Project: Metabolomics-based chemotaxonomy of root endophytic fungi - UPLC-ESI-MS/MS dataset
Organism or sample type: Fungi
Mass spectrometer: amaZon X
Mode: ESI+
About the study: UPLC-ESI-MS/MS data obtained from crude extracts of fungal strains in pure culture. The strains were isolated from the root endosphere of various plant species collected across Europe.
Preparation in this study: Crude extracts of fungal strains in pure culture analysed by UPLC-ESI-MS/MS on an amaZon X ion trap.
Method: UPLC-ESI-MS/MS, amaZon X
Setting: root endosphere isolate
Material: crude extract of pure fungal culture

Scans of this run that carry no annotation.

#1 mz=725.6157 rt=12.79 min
264.2446 331
337.1292 312
405.3037 126
417.2689 148
423.3027 112
435.3157 861
436.2962 292
453.2907 472
454.3101 171
465.1740 150
546.5118 999
548.5463 121
564.5249 187
677.0578 82
689.2972 105
695.3191 92
705.3765 126
706.4083 190
707.0978 226
707.3503 90
708.2490 115
709.3480 141

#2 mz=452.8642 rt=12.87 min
172.2224 71
184.2365 56
312.3328 999
313.3454 216

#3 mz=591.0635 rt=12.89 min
293.1663 46
334.2817 65
393.1697 53
411.3226 999
412.3005 173
429.3586 158
430.3549 80
449.3035 427
450.3307 99
451.2698 44
528.0440 52
532.3494 41
547.0124 54
553.3348 538
553.5258 105
554.3584 200
555.3652 80
571.2857 172
572.1718 122
573.2178 109
574.3875 107
589.3324 104

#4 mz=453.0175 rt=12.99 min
172.1717 109
295.1376 135
309.1265 395
312.3641 999
325.1589 308
410.2243 48
411.2260 348
413.1395 194
431.2863 72
431.6848 44
432.1225 54
432.4803 109
433.0602 110
433.4406 55
433.7613 60
434.1135 62
435.2939 56
449.5084 79
451.1048 69

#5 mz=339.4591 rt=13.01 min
135.0826 47
171.1327 61
181.1685 53
185.0909 58
191.1379 44
199.1082 52
209.2528 41
213.1370 64
219.2110 44
223.1877 47
227.1895 107
241.1219 89
251.2375 52
255.1822 92
269.1864 64
283.1954 41
303.2956 317
304.2925 55
321.2914 999
322.3264 118

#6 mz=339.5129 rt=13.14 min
155.0105 51
158.1564 52
158.9280 51
165.1160 84
167.1156 54
186.9903 84
195.0971 105
210.1447 118
212.2104 55
219.2454 75
227.1156 94
237.1158 102
241.0659 108
245.0223 49
248.0216 78
251.2369 77
255.1652 91
303.3069 211
313.0031 80
320.8729 90
321.2557 999
322.1998 129

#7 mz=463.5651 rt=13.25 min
355.1998 999
356.1854 135
357.1925 49
444.2509 75
445.2162 167
446.2700 64
447.1431 51

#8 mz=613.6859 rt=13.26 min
287.9910 54
305.1213 78
317.2325 77
331.0911 999
332.1877 83
335.1257 465
336.2197 111
344.1780 58
403.0644 108
417.1600 100
501.1222 79
525.2920 130
555.1865 57
559.2303 70
568.3218 60
569.3954 84
570.8248 140
577.2388 114
594.4465 51
595.0973 84
596.3417 50
597.4026 119

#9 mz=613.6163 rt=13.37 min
313.1080 156
314.1805 130
315.1952 71
331.1126 999
332.1837 175
335.1797 99
408.3242 125
415.1984 115
500.4232 73
535.2661 374
557.3632 71
571.1093 76
577.1384 175
581.1497 84
589.7862 77
593.9912 92
594.2091 134
594.4960 174
595.3790 284
596.3873 138
597.3797 241
598.3644 75

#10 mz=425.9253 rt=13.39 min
147.0428 115
239.1640 106
255.1628 244
256.1421 106
257.1812 106
267.1190 124
281.1830 161
283.1422 431
284.0371 96
285.1448 190
297.2014 118
299.0948 183
301.1548 168
379.2770 337
380.3110 190
381.2725 543
382.3095 102
383.2723 142
397.2875 168
407.2682 999
408.2586 153
409.2806 350

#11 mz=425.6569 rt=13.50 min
147.1538 113
197.0406 123
203.0920 115
239.1163 117
255.1421 247
283.0790 220
283.2523 111
285.1635 152
299.0697 153
300.0737 133
301.1254 272
311.1898 127
337.1070 131
379.2831 263
380.2682 159
391.3015 134
397.1987 118
406.3984 171
407.2381 875
407.3963 112
408.3786 999
409.3923 375

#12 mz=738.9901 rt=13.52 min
236.1020 191
456.3788 999
457.3780 235
458.3784 48
474.3806 490
475.3726 84
482.3631 413
483.3560 102
500.3885 138
501.3830 55
616.4222 54
736.4232 72

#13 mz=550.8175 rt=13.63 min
282.3008 95
294.2414 999
295.2848 211
300.2498 188
301.2488 40
532.5107 41
533.5304 40

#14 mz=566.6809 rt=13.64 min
318.9284 46
341.3349 708
342.3552 233
385.7207 79
386.2108 47
387.2285 999
387.7301 336
388.2314 402
388.7168 196
389.1813 46
409.7916 47
415.2100 45
422.0851 41
435.1986 53
509.1643 86
511.0330 47

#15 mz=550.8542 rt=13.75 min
282.2688 125
294.2408 999
295.2615 244
300.2639 195
301.2722 55
507.3607 110
532.4904 130
533.1755 57

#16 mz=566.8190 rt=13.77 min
269.2679 63
285.2085 49
312.2513 46
313.0963 59
327.1537 160
357.2374 97
359.2155 45
387.2373 61
463.2867 54
486.4750 45
507.3257 41
510.1923 46
511.3242 873
520.4194 58
521.3177 43
522.2413 44
547.3978 248
548.3744 85
548.5471 45
549.4686 158
550.4316 125
551.3446 999

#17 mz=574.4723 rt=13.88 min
259.2469 110
276.2689 116
277.2285 52
280.2400 162
376.3851 60
394.3651 84
526.5425 40
538.4797 500
539.5052 172
556.5076 999
557.4777 350

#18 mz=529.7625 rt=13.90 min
270.2021 373
271.2556 729
272.2193 395
273.2859 173
301.2920 167
349.1840 266
360.3385 236
361.4015 241
371.1703 136
411.2731 999
473.2960 207
483.2383 172
484.3456 137
486.2623 131
487.1694 175
492.5750 133
493.2575 155
510.3806 325
511.3459 108
512.2932 157
513.2578 248
525.4086 175

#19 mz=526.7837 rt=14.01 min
270.2729 999
271.2845 155
282.2717 98
300.2391 177
508.5611 78

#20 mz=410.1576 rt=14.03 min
133.1393 66
189.0537 194
199.0813 49
215.1279 55
217.0930 93
229.0682 80
239.1656 50
267.1472 83
269.1058 83
283.1478 254
284.1389 60
285.1284 999
286.1522 198
295.0137 46
297.0816 42
325.1895 58
339.1878 251
340.1796 64
353.2322 47
391.3723 95
392.3227 63

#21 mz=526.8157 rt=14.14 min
270.2782 999
271.2776 216
282.2415 74
300.2819 187
301.2654 53
508.5162 85

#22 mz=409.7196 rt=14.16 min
173.1154 263
188.8861 250
189.0982 417
217.1332 287
229.1001 197
255.1617 196
267.1195 410
269.1928 230
283.1006 399
284.0919 201
285.1421 999
286.0751 292
321.1558 298
325.2099 205
339.2156 476
351.3357 223
375.2620 200
381.3513 212
390.7789 204
391.1879 855
392.2535 559
393.2908 235

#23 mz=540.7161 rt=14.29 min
270.3103 86
282.3240 78
284.3052 999
285.3264 192
300.3323 205
522.5720 54
523.4465 49

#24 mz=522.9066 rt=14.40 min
270.2880 996
271.3366 152
298.2922 999
299.3264 260
480.0226 42

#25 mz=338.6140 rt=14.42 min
109.1184 81
111.0922 56
121.1174 64
135.1407 96
149.0949 110
163.1740 60
177.1567 46
191.1335 82
198.0972 49
205.1030 45
219.1396 54
226.1754 63
233.1548 47
268.2017 43
303.2952 855
304.3796 146
321.2845 999
322.2918 264

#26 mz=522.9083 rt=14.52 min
255.0717 117
271.2474 159
297.1326 156
298.3409 999
347.1669 49
351.1749 64
363.2271 61
367.1696 82
405.4838 49
407.3460 58
409.2573 190
419.3472 96
433.4336 104
449.2371 50
463.3075 81
465.3276 337
476.2535 63
477.2355 93
503.4593 79
504.2480 60
505.3438 92
506.3853 74

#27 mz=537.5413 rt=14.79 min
197.0586 146
213.1133 83
255.1054 999
256.1205 132
491.3983 147
492.3896 57

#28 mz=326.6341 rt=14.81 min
184.1664 111
186.2146 999
247.1537 47

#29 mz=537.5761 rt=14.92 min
197.1310 160
213.0502 99
253.1520 51
255.1261 999
256.1561 143
491.3190 43

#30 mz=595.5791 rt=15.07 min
255.1369 341
271.1600 221
313.1958 999
314.1571 150
577.2006 52

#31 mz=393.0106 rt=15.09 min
134.1618 242
146.9920 247
148.9154 329
157.0395 239
161.1444 314
171.0507 328
173.0636 331
195.0262 416
227.1230 386
229.1094 247
237.0845 244
247.2312 234
251.1299 357
265.1343 999
266.0218 303
266.2175 319
267.1224 901
268.2794 459
280.0590 218
307.1621 376
328.3800 232
375.2469 239

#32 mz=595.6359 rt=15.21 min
213.0477 42
255.1328 341
256.1476 48
271.0933 180
313.1689 999
314.1424 207

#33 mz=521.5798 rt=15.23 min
238.1156 59
239.0687 463
264.2001 46
270.2837 65
298.3426 92
380.1468 40
460.3040 42
461.3388 999
462.3901 291
475.3308 73
481.2781 71
503.3391 81
504.3057 51
505.4621 45
512.8031 58

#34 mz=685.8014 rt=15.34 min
300.3032 185
302.9905 242
374.6546 266
389.1154 138
391.2098 183
401.3031 150
428.2880 999
429.3138 321
510.1470 367
513.3029 265
515.2590 130
587.2722 207
597.3344 637
599.4556 493
600.4328 691
609.2155 624
614.4608 131
624.5528 303
640.3043 163
665.9115 705
666.3641 205
669.3032 976

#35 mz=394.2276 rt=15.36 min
134.1007 999
135.1024 62
173.0676 257
211.1598 45
213.0937 51
252.1894 41
267.1695 83
268.1391 373
269.0911 152
282.1685 58
322.2112 247
323.1969 341
324.2035 79
335.2495 70

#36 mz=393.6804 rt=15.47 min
199.0972 86
211.1193 65
225.0750 42
251.1792 93
267.1268 245
268.1269 999
269.1476 368
270.2350 44
283.2051 47
309.2278 59
335.2420 117
336.3229 42
375.2408 60

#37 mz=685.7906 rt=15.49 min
196.0532 226
252.0530 273
306.2090 240
347.1468 284
376.1358 228
408.1781 430
427.2415 206
436.1781 398
505.2092 167
537.2092 204
572.3995 264
599.2646 423
603.2714 157
618.3349 155
640.3312 544
641.3883 442
643.3027 203
666.4932 999
667.6467 446
668.1495 242
668.4647 246
682.4421 183

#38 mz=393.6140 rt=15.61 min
173.1439 48
199.0931 107
211.1175 54
251.1342 70
253.1316 46
267.1393 226
268.1434 999
269.1523 320
270.0741 47
291.1693 49
309.1451 63
335.2263 173
375.2738 69

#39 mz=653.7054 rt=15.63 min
271.1249 125
313.1481 449
314.1801 46
317.2232 51
329.1969 243
330.1744 57
371.2058 999
372.1893 199
373.1804 41

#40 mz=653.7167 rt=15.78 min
210.1837 68
313.1859 386
314.3076 59
329.0960 368
330.1110 56
363.1157 40
371.2116 999
372.1927 149
374.3654 42
438.3842 58
507.2092 66
536.4911 45
573.3111 41
578.2719 52
607.0928 44
619.4556 151
623.4913 62
634.4231 88
640.7719 99
643.1790 69

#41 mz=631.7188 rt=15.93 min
303.1362 158
351.1230 89
491.3477 999
492.3795 321

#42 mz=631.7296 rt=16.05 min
351.1850 759
399.0843 138
414.9930 178
431.2719 157
437.3070 138
459.2094 243
461.3061 152
489.5530 171
491.2613 999
491.3797 174
492.3162 347
513.3281 212
515.3235 151
587.2450 202
595.2916 210
597.0338 336
613.4888 371
613.9922 203
614.4186 348
614.6212 136
615.3315 334
621.7101 147

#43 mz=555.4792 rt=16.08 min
273.0878 49
461.3160 111
462.3393 47
519.3850 999
520.3450 264
521.4209 55
538.4259 71

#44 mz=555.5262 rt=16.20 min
273.0813 48
348.2285 68
371.1480 63
461.3260 228
462.5419 72
511.3013 42
519.3935 999
520.3856 279
521.3905 73
528.3545 159
529.3131 63
538.4484 216
539.3396 99

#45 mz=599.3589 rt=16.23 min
215.0115 42
255.1985 194
259.0379 56
271.0977 97
313.1648 772
314.1182 65
414.1887 40
443.3886 999
444.3388 343
555.1934 97
556.1772 66
579.5476 55
580.3843 132
581.1434 41
581.3660 41
597.4437 281

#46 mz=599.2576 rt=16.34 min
255.0558 302
271.1843 227
287.0219 182
297.2852 104
313.1823 999
316.9908 137
319.2990 165
323.1718 116
329.3030 140
371.1059 105
381.0844 125
409.0317 170
429.2144 112
443.3552 148
444.3438 233
449.2062 119
481.2719 117
530.8566 135
545.4377 117
555.1890 151
580.2753 124
597.3521 259

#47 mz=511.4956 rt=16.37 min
177.0851 261
256.1857 906
283.1877 999
284.1745 214
327.1652 856
343.9579 233
355.3031 223
405.2093 182
427.8655 173
432.9593 269
445.1470 173
464.8862 220
465.1784 233
467.1432 534
467.2654 213
480.2874 229
482.5844 195
492.5577 264
493.2142 301
494.2152 299
495.2661 491
495.4264 199

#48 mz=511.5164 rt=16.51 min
227.9982 181
256.1244 174
257.2094 284
272.2717 257
283.1539 999
323.0225 238
327.1351 805
341.3385 168
377.1891 306
397.2315 314
404.9282 169
413.2093 189
455.1251 384
455.3160 229
465.2988 167
466.3107 321
467.1906 297
476.3356 301
492.4491 214
493.0409 339
493.4582 370
495.2826 302

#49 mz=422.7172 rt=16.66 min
134.0724 370
148.1210 137
195.0871 63
296.2279 75
322.2622 124
336.2176 999
337.2483 413
338.2726 99
350.2586 136
351.2834 46

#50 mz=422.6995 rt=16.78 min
134.1104 174
148.0920 124
296.1995 44
322.2634 76
336.2451 999
337.2648 291
350.3232 88
351.3599 81

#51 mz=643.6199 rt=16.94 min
294.9291 91
347.0528 87
353.1090 111
356.2094 117
431.1468 111
435.1782 202
454.2094 84
493.1782 86
493.5261 84
494.1497 206
504.2406 117
537.2992 155
551.3317 150
563.6788 114
599.1807 426
600.1158 85
600.4417 110
601.1159 89
608.0851 86
609.4177 999
625.4527 202
626.5370 85

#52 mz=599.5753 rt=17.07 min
243.1288 423
247.2718 325
351.1469 367
371.2288 993
384.9907 370
431.0884 632
433.1468 341
435.3364 437
442.3661 330
467.1781 999
494.1953 438
502.0554 347
507.4019 702
511.2175 611
531.3199 318
541.4596 333
545.2872 497
553.1779 355
555.1511 759
568.3342 353
572.6155 292
581.3171 554

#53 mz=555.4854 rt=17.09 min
171.0532 154
177.0422 192
281.1810 244
298.9592 135
327.1537 451
331.1142 141
371.0939 685
372.2583 127
379.1154 133
393.2094 141
499.2190 283
509.3125 307
510.5198 197
511.1931 999
512.2142 169
527.3930 185
528.1946 153
536.3090 149
537.2235 475
537.5544 145
539.4156 289
540.3048 181

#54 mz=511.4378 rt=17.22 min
177.0461 374
216.9281 339
228.1583 241
239.1471 248
256.1801 362
283.1916 868
295.2095 383
317.0570 280
324.0489 390
327.2094 999
363.1198 241
385.2290 277
397.2847 499
423.3031 229
439.2646 220
450.2719 370
451.2577 216
453.3588 254
467.2212 490
494.2391 568
494.5277 851
495.3893 427

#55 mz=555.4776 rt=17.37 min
179.0532 260
221.0119 228
261.1156 147
283.3091 203
325.3176 174
327.1883 999
329.0593 149
371.1896 929
401.1779 227
414.1470 251
423.2174 265
483.1785 188
495.4281 348
511.1535 803
512.1364 414
526.3303 281
533.9599 202
534.7091 197
536.4237 535
538.2606 215
538.5098 327
553.5532 164

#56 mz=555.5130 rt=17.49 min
214.9592 237
228.2719 224
298.3685 232
299.1468 323
327.1371 452
328.0903 289
348.0844 193
371.1423 402
372.1014 198
405.1885 371
467.0843 197
511.1722 808
521.4335 999
521.9612 255
526.4525 227
528.2094 196
531.4285 198
532.9958 188
536.0046 368
538.5146 497
539.2200 392
546.6797 191

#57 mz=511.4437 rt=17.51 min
221.0237 165
256.3103 502
259.0226 144
271.8343 129
283.1660 999
284.1763 201
311.3233 158
327.1534 777
377.2597 133
379.0950 158
440.2428 169
442.7050 174
444.8137 127
448.9285 114
463.9255 183
464.7845 235
465.2445 169
467.0769 175
476.0945 357
480.4295 119
482.3968 128
493.2772 235

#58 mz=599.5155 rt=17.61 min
233.0844 348
306.2094 295
321.0697 343
361.2240 319
367.3486 370
385.1960 435
394.3447 635
423.2382 335
463.0847 349
467.2814 573
469.2063 293
480.1461 638
493.1737 531
531.1470 475
553.1994 307
555.2217 999
563.7272 296
570.4253 359
575.6782 350
580.4844 870
580.8414 325
581.3717 906

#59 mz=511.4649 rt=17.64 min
244.8891 159
256.3047 163
283.1793 914
285.0530 148
311.1024 146
327.1259 999
369.0531 146
377.2063 354
411.2415 149
421.1689 267
423.2141 359
424.0224 207
438.3656 187
465.2291 164
468.2335 141
468.7177 139
469.0905 174
476.0375 221
486.1786 194
490.2768 151
493.3333 166
495.2688 366

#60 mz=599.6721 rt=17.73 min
263.2032 170
265.1683 236
319.0605 243
350.3133 307
391.4285 177
394.1467 223
394.3362 171
448.4907 201
473.2139 201
511.2987 178
543.4192 208
555.2864 273
557.1249 188
566.0643 260
570.4180 228
571.4924 380
576.2159 198
580.4237 999
580.6577 193
581.0152 237
581.4756 456
595.4637 196

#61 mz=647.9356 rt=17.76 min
235.0263 102
291.0720 131
329.1558 154
347.1775 173
385.2198 295
386.2156 72
423.1659 68
441.2537 999
442.2963 264
535.2402 63
591.3442 543
592.3941 130

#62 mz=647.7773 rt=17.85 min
235.0148 90
273.1315 44
291.0795 126
311.1383 46
329.0994 172
347.1309 156
385.1874 296
386.1618 99
441.2551 999
442.2354 244
535.2643 63
591.3228 464
592.3234 149

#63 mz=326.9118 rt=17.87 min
131.0264 40
186.2291 999
195.0800 51
196.0050 60
200.9580 59
210.0529 43
242.9596 45
249.1155 44
257.2420 42
258.1342 66
264.9744 43
267.9908 52
272.1155 93
277.1353 58
279.0532 123
285.8828 102
292.2417 44
299.0230 44
305.0426 61
306.0840 62
306.3147 40
311.3655 50
